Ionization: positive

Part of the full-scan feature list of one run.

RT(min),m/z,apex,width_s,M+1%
9.83,101.508,6.1e0,10,-
9.84,115.966,2.6e1,4,-
9.84,100.013,9.1e0,7,-
9.85,159.967,1.7e1,7,-
9.85,110.521,7.0e0,8,-
9.86,158.005,2.6e1,4,-
9.86,169.979,1.4e1,8,-
9.89,186.961,4.3e1,8,-
9.89,169.974,1.4e1,3,-
9.89,417.233,8.1e0,4,-
9.90,184.982,2.2e1,5,-
9.90,303.890,1.0e1,4,-
9.91,113.017,1.7e1,3,-
9.91,139.017,7.1e0,5,-
9.91,201.001,6.3e0,4,-
9.92,182.967,1.2e1,4,-
9.92,159.978,1.0e1,4,-
9.93,258.881,1.0e1,7,-
9.94,243.876,6.5e0,4,-
9.95,128.953,4.0e1,8,-
9.96,159.966,1.5e1,4,-
9.96,142.986,8.1e0,6,-
9.98,100.011,9.1e0,4,-
9.99,113.012,1.2e1,5,-
10.00,112.959,1.3e1,8,-
10.01,139.987,2.4e1,3,-
10.01,158.006,2.4e1,6,-
10.02,159.960,1.0e1,3,-
10.03,130.011,1.5e1,6,-
10.06,115.965,2.6e1,16,-
10.07,113.016,1.3e1,6,-
10.08,415.204,1.9e1,6,-
10.08,111.986,1.9e1,3,-
10.08,159.963,1.2e1,4,-
10.11,128.953,4.1e1,20,-
10.11,460.257,1.6e1,4,-
10.11,493.287,8.1e0,7,-
10.12,130.968,4.4e1,13,-
10.12,184.984,2.4e1,7,-
10.12,156.966,9.1e0,3,-
10.16,112.516,1.5e1,12,-
10.16,159.966,1.1e1,12,-
10.16,147.969,7.8e0,6,-
10.17,142.959,6.6e0,5,-
10.18,186.955,3.1e1,8,-
10.18,158.002,2.5e1,5,-
10.18,154.992,1.8e1,8,-
10.18,117.955,1.2e1,5,-
10.19,113.019,1.3e1,5,-
10.20,169.980,1.3e1,5,-
10.22,154.985,2.1e1,6,-
10.22,144.976,1.1e1,4,-
10.22,209.190,9.1e0,3,-
10.23,346.297,4.9e1,6,-
10.23,139.990,2.8e1,10,-
10.23,191.180,1.3e1,6,-
10.24,360.316,3.9e1,8,-
10.24,678.365,1.0e1,3,-
10.24,143.038,8.1e0,3,-
10.25,360.309,4.2e1,6,-
10.25,186.959,4.1e1,16,-
10.26,335.263,4.8e1,3,-
10.26,677.375,3.6e1,3,-
10.27,143.964,1.8e1,6,-
10.27,407.180,1.0e1,5,-
10.27,660.365,4.1e1,4,-
10.27,705.321,2.7e1,5,-
10.27,309.208,1.3e1,3,-
10.27,111.980,1.3e1,4,-
10.28,130.970,4.2e1,4,-
10.28,367.649,3.3e1,6,-
10.28,182.978,2.1e1,5,-
10.28,169.984,1.2e1,5,-
10.28,661.382,9.1e0,5,-
10.28,633.275,7.1e0,4,-
10.30,732.288,3.2e1,8,-
10.30,571.231,2.5e1,11,-
10.30,117.959,1.1e1,5,-
10.31,569.238,2.3e1,7,-
10.31,705.819,1.5e1,5,-
10.33,262.227,1.3e1,4,-
10.33,109.103,6.1e0,5,-
10.33,141.962,5.3e1,6,16
10.33,366.147,5.0e1,11,-
10.33,135.119,6.1e0,4,-
10.34,515.325,3.0e1,7,-
10.34,678.390,1.9e1,2,-
10.35,705.332,2.9e1,9,-
10.35,733.296,1.7e1,4,-
10.35,406.171,1.4e1,2,-
10.36,112.516,1.5e1,4,-
10.37,707.325,1.4e1,5,-
10.37,285.118,1.4e1,5,-
10.37,715.306,1.1e1,6,-
10.38,112.960,1.3e1,8,-
10.38,130.970,2.9e1,4,-
10.38,772.280,6.1e0,4,-
10.39,369.144,1.1e1,4,-
10.39,112.521,9.8e0,4,-
10.39,101.068,9.6e0,4,-
10.40,128.951,3.7e1,8,-
10.40,365.641,1.0e1,5,-
10.40,114.975,8.8e0,3,-
10.41,285.229,1.2e1,6,-
10.41,110.518,7.1e0,6,-
10.41,102.015,6.1e0,5,-
10.42,154.986,1.8e1,7,-
10.42,258.895,7.5e0,4,-
10.43,241.890,1.4e1,5,-
10.43,130.967,3.5e1,15,-
10.45,112.515,1.2e1,3,-
10.45,102.011,1.1e1,6,-
10.47,139.988,2.6e1,6,-
10.47,111.986,2.1e1,12,-
10.47,184.980,1.9e1,8,-
10.47,156.994,1.2e1,6,-
10.47,101.510,6.4e0,4,-
10.47,116.977,6.1e0,10,-
10.48,154.992,1.8e1,5,-
10.48,138.972,7.1e0,4,-
10.49,143.962,1.8e1,3,-
10.50,130.969,3.5e1,5,-
10.50,111.520,2.3e1,34,-
10.50,113.018,1.7e1,9,-
10.51,702.354,9.1e0,4,-
10.52,112.955,9.2e0,5,-
10.53,186.960,3.8e1,5,-
10.53,519.311,3.6e1,5,-
10.54,497.314,3.1e1,4,-
10.54,733.298,2.0e1,5,-
10.54,659.352,2.0e1,4,-
10.54,169.980,1.3e1,3,-
10.54,706.825,1.1e1,5,-
10.54,568.212,7.1e0,3,-
10.55,335.259,5.3e1,5,-
10.55,704.319,2.1e1,3,-
10.55,140.997,1.2e1,3,-
10.55,779.285,1.0e1,5,-
10.57,112.963,9.6e0,5,-
10.58,100.508,2.6e1,25,-
10.58,715.324,1.4e1,8,-
10.58,269.176,1.0e1,4,-
10.58,729.273,8.1e0,5,-
10.59,114.972,8.1e0,13,-
10.60,141.959,4.3e1,23,-
10.60,701.343,4.4e1,6,-
10.60,678.365,1.2e1,4,-
10.60,112.960,1.1e1,5,-
10.61,368.136,3.0e1,7,-
10.61,706.324,2.2e1,6,-
10.61,722.452,1.1e1,4,-
10.62,128.953,3.5e1,8,-
10.62,111.982,1.2e1,8,-
10.63,286.121,1.2e1,8,-
10.64,186.956,2.8e1,5,-
10.65,701.334,3.8e1,4,-
10.65,705.326,3.4e1,11,-
10.65,368.147,2.8e1,5,-
10.65,101.069,9.6e0,6,-
10.65,145.955,8.2e0,4,-
10.65,154.994,1.6e1,4,-
10.65,236.937,6.0e0,4,-
10.66,497.311,4.7e1,5,26
10.66,659.359,3.2e1,6,-
10.66,705.836,1.9e1,9,-
10.67,130.005,1.7e1,14,-
10.67,286.119,1.4e1,3,-
10.67,169.980,1.2e1,7,-
10.68,100.010,6.1e0,4,-
10.70,130.966,4.0e1,5,-
10.70,111.517,2.2e1,7,-
10.70,112.515,1.1e1,4,-
10.71,165.984,1.2e1,12,-
10.72,139.991,3.2e1,5,-
10.72,115.966,2.7e1,32,-
10.74,154.995,2.0e1,6,-
10.74,144.979,7.1e0,6,-
10.75,353.262,1.5e1,2,-
10.75,171.993,1.1e1,4,-
10.76,139.024,6.1e0,2,-
10.77,186.960,3.8e1,7,-
10.77,241.883,1.6e1,7,-
10.78,130.967,3.7e1,26,-
10.79,128.954,3.8e1,8,-
10.79,115.962,2.2e1,5,-
10.79,113.015,1.3e1,17,-
10.79,159.971,9.1e0,10,-
10.80,519.325,3.9e1,11,-
10.80,140.997,1.0e1,4,-
10.81,110.018,3.6e1,41,-
10.81,100.007,9.3e0,7,-
10.82,186.964,4.4e1,7,-
10.82,145.952,2.1e1,5,-
10.82,156.984,1.3e1,5,-
10.82,137.966,8.1e0,3,-
10.83,128.950,3.9e1,10,-
10.85,139.987,3.2e1,5,-
10.85,100.509,2.9e1,13,-
10.85,102.013,1.2e1,7,-
10.86,143.958,2.2e1,8,-
